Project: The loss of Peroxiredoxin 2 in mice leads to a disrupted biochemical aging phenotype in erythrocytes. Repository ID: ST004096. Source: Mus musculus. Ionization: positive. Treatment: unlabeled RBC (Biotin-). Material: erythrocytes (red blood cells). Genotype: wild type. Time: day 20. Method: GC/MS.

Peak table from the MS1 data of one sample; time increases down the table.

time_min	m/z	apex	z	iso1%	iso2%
3.66	85.2	1.0e5	-	-	-
3.66	54.2	9.9e4	-	-	-
3.66	68.2	8.8e4	-	-	-
3.66	95.9	8.3e4	-	-	-
3.66	51.1	8.0e4	-	-	-
3.67	57.1	2.7e5	-	-	-
3.67	70.1	2.5e5	-	-	-
3.67	173.3	1.4e5	1	21	-
3.67	127.9	1.4e5	-	-	-
3.67	115.2	1.0e5	-	-	-
3.67	100.0	2.6e5	-	-	-
3.67	60.1	1.1e5	-	-	-
3.67	114.0	1.0e5	-	-	-
3.67	172.5	8.6e4	-	-	-
3.67	156.2	6.5e4	-	-	-
3.68	101.2	1.1e5	-	-	-
3.68	102.1	1.1e5	-	-	-
3.68	157.0	8.2e4	-	-	-
3.68	143.3	7.7e4	-	-	-
3.68	84.0	1.1e5	-	-	-
3.69	85.5	7.0e4	-	-	-
3.69	279.5	9.1e4	-	-	-
3.70	280.2	3.0e5	-	-	-
3.70	193.1	2.4e5	1	24	15
3.70	209.2	1.9e5	-	-	-
3.70	105.1	1.9e5	-	-	-
3.70	249.0	1.8e5	1	28	-
3.70	96.2	8.5e4	-	-	-
3.70	251.1	7.7e4	-	-	-
3.71	118.9	1.2e5	-	-	-
3.71	206.2	2.5e5	-	-	-
3.71	148.1	2.4e5	-	-	-
3.71	132.1	2.2e5	-	-	-
3.71	190.1	1.9e5	-	-	-
3.71	95.1	1.7e5	-	-	-
3.71	101.1	7.5e4	-	-	-
3.72	115.1	2.5e5	-	-	-
3.72	71.1	2.4e5	-	-	-
3.72	103.0	2.0e5	-	-	-
3.72	117.0	2.0e5	-	-	-
3.72	218.7	2.0e5	-	-	-
3.72	134.0	2.0e5	-	-	-
3.72	174.1	1.9e5	-	-	-
3.72	130.3	1.6e5	-	-	-
3.72	146.2	1.5e5	-	-	-
3.72	95.8	1.2e5	-	-	-
3.72	217.2	1.1e5	-	-	-
3.72	261.2	1.1e5	-	-	-
3.72	135.0	1.1e5	-	-	-
3.72	85.0	8.8e4	-	-	-
3.72	116.0	8.7e4	-	-	-
3.72	161.1	8.3e4	-	-	-
3.72	225.2	7.1e4	-	-	-
3.72	83.1	6.8e4	-	-	-
3.72	215.3	6.5e4	-	-	-
3.72	149.1	1.2e5	-	-	-
3.75	84.0	6.2e4	-	-	-
3.76	50.8	6.4e4	-	-	-
3.76	119.2	7.0e4	-	-	-
3.76	68.1	7.9e4	-	-	-
3.78	105.2	1.2e5	-	-	-
3.79	206.7	2.6e5	-	-	-
3.80	190.9	1.1e5	-	-	-
3.81	148.9	6.9e4	-	-	-
3.81	134.0	6.4e4	-	-	-
3.82	84.1	7.0e4	-	-	-
3.83	191.5	1.5e5	-	-	-
3.83	158.2	6.8e4	-	-	-
3.83	116.0	1.2e5	-	-	-
3.83	144.9	8.0e4	-	-	-
3.83	280.6	7.8e4	-	-	-
3.83	145.8	7.0e4	-	-	-
3.83	281.3	1.7e5	-	-	-
3.84	283.2	6.8e4	1	16	-
3.85	190.2	7.7e4	-	-	-
3.86	156.2	7.0e4	-	-	-
3.86	99.4	6.5e4	-	-	-
3.86	142.6	6.5e4	-	-	-
3.86	171.2	8.7e4	-	-	-
3.87	267.2	6.6e4	-	-	-
3.88	168.7	1.1e5	-	-	-
3.88	198.2	2.0e5	1	7	-
3.88	78.1	1.9e5	-	-	-
3.88	55.1	1.5e5	-	-	-
3.88	169.3	1.4e5	-	-	-
3.88	68.2	1.3e5	-	-	-
3.88	51.2	7.6e4	-	-	-
3.88	96.0	7.4e4	-	-	-
3.88	54.1	7.3e4	-	-	-
3.88	97.0	6.8e4	-	-	-
3.88	70.1	2.2e5	-	-	-
3.88	71.1	1.9e5	-	-	-
3.89	114.3	1.6e5	-	-	-
3.90	206.5	1.2e5	-	-	-
3.90	133.1	1.1e5	-	-	-
3.90	120.1	2.5e5	1	12	-
3.91	104.5	6.6e4	-	-	-
3.91	91.2	6.3e4	-	-	-
3.92	119.1	9.2e4	-	-	-
3.92	146.4	1.4e5	-	-	-
3.93	132.8	8.7e4	-	-	-
3.94	96.0	6.6e4	-	-	-
3.95	99.8	1.0e5	-	-	-
3.95	157.2	2.6e5	1	10	8
3.95	81.2	8.2e4	-	-	-
3.95	65.8	6.7e4	-	-	-
3.96	84.1	1.0e5	-	-	-
3.96	143.1	1.1e5	-	-	-
3.97	206.6	2.9e5	-	-	-
3.98	99.5	6.4e4	-	-	-
3.98	126.0	6.9e4	-	-	-
3.99	170.0	7.4e4	-	-	-
4.00	151.1	6.3e4	-	-	-
4.01	189.0	7.6e4	-	-	-
4.02	146.1	9.1e4	-	-	-
4.03	190.3	9.0e4	-	-	-
4.03	187.1	8.0e4	-	-	-
4.05	119.4	1.1e5	-	-	-
4.05	84.0	8.1e4	-	-	-
4.06	248.1	1.1e5	1	28	-
4.08	66.1	1.3e5	-	-	-
4.08	96.0	8.4e4	-	-	-
4.08	222.2	2.4e5	-	-	-
4.08	115.1	2.1e5	-	-	-
4.08	265.1	2.0e5	-	-	-
4.08	191.2	1.9e5	-	-	-
4.08	316.1	1.8e5	-	-	-
4.08	205.2	1.7e5	-	-	-
4.08	134.1	1.2e5	-	-	-
4.08	177.1	1.2e5	-	-	-
4.08	87.1	1.1e5	-	-	-
4.08	121.1	1.1e5	-	-	-
4.08	85.1	1.1e5	-	-	-
4.08	143.2	1.0e5	-	-	-
4.08	250.0	7.9e4	-	-	-
4.08	225.1	7.7e4	-	-	-
4.08	98.7	7.3e4	-	-	-
4.08	258.2	6.4e4	-	-	-
4.08	135.1	3.0e5	-	-	-
4.08	188.2	2.7e5	-	-	-
4.08	70.0	2.6e5	-	-	-
4.08	58.1	2.5e5	-	-	-
4.08	103.0	2.4e5	-	-	-
4.08	189.1	2.4e5	-	-	-
4.08	130.2	2.3e5	-	-	-
4.08	224.2	2.2e5	-	-	-
4.08	137.0	2.1e5	-	-	-
4.08	261.1	2.1e5	-	-	-
4.08	178.1	1.9e5	-	-	-
4.08	116.0	1.6e5	-	-	-
4.08	260.3	1.5e5	-	-	-
4.08	223.2	1.5e5	-	-	-
4.08	86.1	1.4e5	-	-	-
4.08	119.1	1.4e5	-	-	-
4.08	206.3	1.4e5	-	-	-
4.08	57.1	1.3e5	-	-	-
4.08	118.1	1.1e5	-	-	-
4.08	129.1	9.6e4	-	-	-
4.08	172.4	9.5e4	-	-	-
4.08	190.3	9.0e4	-	-	-
4.08	105.0	8.6e4	-	-	-
4.08	250.3	8.4e4	-	-	-
4.08	63.1	8.3e4	-	-	-
4.08	219.9	8.0e4	-	-	-
4.08	157.3	7.8e4	-	-	-
4.08	122.0	7.6e4	-	-	-
4.08	179.1	7.5e4	-	-	-
4.08	155.1	7.5e4	-	-	-
4.08	104.0	7.3e4	-	-	-
4.08	167.5	6.7e4	-	-	-
4.08	257.4	6.3e4	-	-	-
4.08	196.2	6.3e4	-	-	-
4.08	136.1	6.3e4	-	-	-
4.09	220.7	1.7e5	-	-	-
4.09	99.2	1.6e5	-	-	-
4.09	144.2	1.3e5	-	-	-
4.11	56.1	1.7e5	-	-	-
4.11	125.3	1.1e5	-	-	-
4.11	110.2	1.1e5	-	-	-
4.12	102.1	1.6e5	-	-	-
4.12	125.0	1.5e5	1	18	-
4.12	187.5	8.7e4	-	-	-
4.12	53.1	6.9e4	-	-	-
4.12	103.2	6.4e4	-	-	-
4.13	146.2	9.6e4	-	-	-
4.13	115.1	9.1e4	-	-	-
4.13	117.1	6.5e4	-	-	-
4.15	208.1	2.9e5	-	-	-
4.15	295.2	1.0e5	-	-	-
4.17	283.1	6.9e4	-	-	-
4.18	189.1	1.0e5	-	-	-
4.18	68.5	7.9e4	-	-	-
4.19	133.1	1.2e5	-	-	-
4.19	194.1	6.9e4	-	-	-
4.20	206.4	2.0e5	-	-	-
4.20	318.2	1.5e5	-	-	-
4.20	225.2	1.3e5	-	-	-
4.20	189.4	7.0e4	-	-	-
4.21	66.0	6.4e4	-	-	-
4.21	131.3	6.3e4	-	-	-
